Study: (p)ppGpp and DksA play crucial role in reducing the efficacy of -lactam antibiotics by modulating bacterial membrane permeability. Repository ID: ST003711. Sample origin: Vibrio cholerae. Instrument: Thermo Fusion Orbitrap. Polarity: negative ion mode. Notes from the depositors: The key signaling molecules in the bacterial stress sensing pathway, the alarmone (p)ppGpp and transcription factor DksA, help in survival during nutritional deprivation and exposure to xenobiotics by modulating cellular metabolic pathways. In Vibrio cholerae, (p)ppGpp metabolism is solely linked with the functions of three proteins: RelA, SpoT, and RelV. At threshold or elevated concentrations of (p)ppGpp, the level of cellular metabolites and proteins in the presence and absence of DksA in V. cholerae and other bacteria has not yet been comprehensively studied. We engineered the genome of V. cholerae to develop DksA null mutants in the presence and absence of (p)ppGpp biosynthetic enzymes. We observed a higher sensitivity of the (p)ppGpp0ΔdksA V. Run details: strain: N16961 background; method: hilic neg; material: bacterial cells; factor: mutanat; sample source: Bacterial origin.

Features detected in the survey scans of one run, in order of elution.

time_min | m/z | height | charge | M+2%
2.26 | 706.355 | 1.2e4 | - | -
2.26 | 94.030 | 1.1e4 | - | -
2.26 | 240.065 | 1.1e4 | - | -
2.26 | 560.487 | 1.1e4 | - | -
2.26 | 412.622 | 1.1e4 | - | -
2.26 | 199.001 | 1.0e4 | - | -
2.26 | 690.381 | 1.0e4 | - | -
2.26 | 394.650 | 1.0e4 | - | -
2.26 | 114.934 | 9.6e3 | - | -
2.26 | 112.988 | 9.5e3 | - | -
2.26 | 634.419 | 9.1e3 | - | -
2.26 | 196.025 | 8.6e3 | - | -
2.26 | 388.658 | 8.5e3 | - | -
2.26 | 130.997 | 8.1e3 | - | -
2.26 | 708.352 | 7.7e3 | - | -
2.26 | 184.061 | 7.5e3 | - | -
2.29 | 179.983 | 5.1e4 | - | -
2.29 | 284.863 | 4.9e4 | - | -
2.29 | 267.039 | 4.2e4 | - | -
2.29 | 153.869 | 3.7e4 | - | -
2.29 | 155.866 | 2.5e4 | - | -
2.29 | 204.028 | 2.5e4 | - | -
2.29 | 320.074 | 2.2e4 | - | -
2.29 | 80.965 | 2.1e4 | - | -
2.29 | 122.041 | 2.1e4 | - | -
2.29 | 181.980 | 1.7e4 | - | -
2.29 | 464.588 | 1.6e4 | - | -
2.29 | 286.860 | 1.6e4 | - | -
2.29 | 190.012 | 1.6e4 | - | -
2.29 | 240.924 | 1.4e4 | - | -
2.29 | 284.062 | 1.4e4 | - | -
2.29 | 434.004 | 1.4e4 | - | -
2.29 | 478.565 | 1.2e4 | - | -
2.29 | 122.012 | 1.2e4 | - | -
2.29 | 632.422 | 1.1e4 | - | -
2.29 | 692.378 | 1.1e4 | - | -
2.29 | 325.090 | 1.0e4 | - | -
2.29 | 206.983 | 1.0e4 | - | -
2.29 | 162.023 | 9.5e3 | - | -
2.29 | 146.028 | 9.4e3 | - | -
2.29 | 436.002 | 8.6e3 | - | -
2.29 | 317.099 | 8.4e3 | - | -
2.29 | 156.030 | 8.3e3 | - | -
2.29 | 213.017 | 5.9e3 | - | -
2.29 | 265.866 | 5.9e3 | - | -
2.29 | 151.040 | 5.8e3 | - | -
2.32 | 199.805 | 4.9e4 | - | -
2.32 | 257.819 | 3.0e4 | - | -
2.32 | 110.976 | 2.7e4 | - | -
2.32 | 344.099 | 2.1e4 | - | -
2.32 | 170.024 | 1.6e4 | - | -
2.32 | 171.043 | 1.1e4 | - | -
2.32 | 187.025 | 1.1e4 | - | -
2.32 | 509.934 | 1.0e4 | - | -
2.32 | 507.937 | 9.3e3 | - | -
2.32 | 343.823 | 9.3e3 | - | -
2.32 | 614.451 | 9.2e3 | - | -
2.32 | 141.092 | 6.5e3 | - | -
2.32 | 201.113 | 6.4e3 | - | -
2.32 | 232.119 | 5.5e3 | - | -
2.32 | 213.150 | 5.3e3 | - | -
2.35 | 255.822 | 3.2e4 | - | -
2.35 | 259.816 | 1.4e4 | - | -
2.35 | 135.971 | 1.4e4 | - | -
2.35 | 201.802 | 1.3e4 | - | -
2.35 | 398.028 | 1.2e4 | - | -
2.35 | 257.916 | 6.2e3 | - | -
2.35 | 375.248 | 5.2e3 | - | -
2.35 | 137.045 | 5.0e3 | - | -
2.38 | 266.923 | 3.4e4 | - | -
2.38 | 304.896 | 2.8e4 | - | -
2.38 | 302.899 | 2.6e4 | - | -
2.38 | 360.998 | 2.2e4 | - | -
2.38 | 181.027 | 1.2e4 | - | -
2.38 | 243.028 | 9.8e3 | - | -
2.38 | 434.088 | 9.0e3 | - | -
2.38 | 288.923 | 7.7e3 | - | -
2.38 | 83.050 | 6.3e3 | - | -
2.38 | 236.971 | 5.6e3 | - | -
2.38 | 192.959 | 5.0e3 | - | -
2.41 | 389.120 | 3.2e4 | - | -
2.41 | 173.005 | 3.1e4 | - | -
2.41 | 322.868 | 2.5e4 | - | -
2.41 | 218.983 | 2.5e4 | - | -
2.41 | 267.072 | 2.2e4 | - | -
2.41 | 195.087 | 1.4e4 | - | -
2.41 | 194.987 | 9.8e3 | - | -
2.41 | 356.829 | 9.8e3 | - | -
2.41 | 134.866 | 8.0e3 | - | -
2.41 | 666.880 | 7.5e3 | - | -
2.41 | 458.888 | 7.1e3 | - | -
2.41 | 607.999 | 6.6e3 | - | -
2.41 | 530.842 | 6.2e3 | - | -
2.44 | 221.067 | 4.9e4 | 1 | -
2.44 | 377.120 | 4.4e4 | - | -
2.44 | 210.961 | 4.2e4 | - | -
2.44 | 233.008 | 4.0e4 | - | -
2.44 | 286.891 | 2.0e4 | - | -
2.44 | 279.097 | 1.3e4 | - | -
2.44 | 209.967 | 9.1e3 | - | -
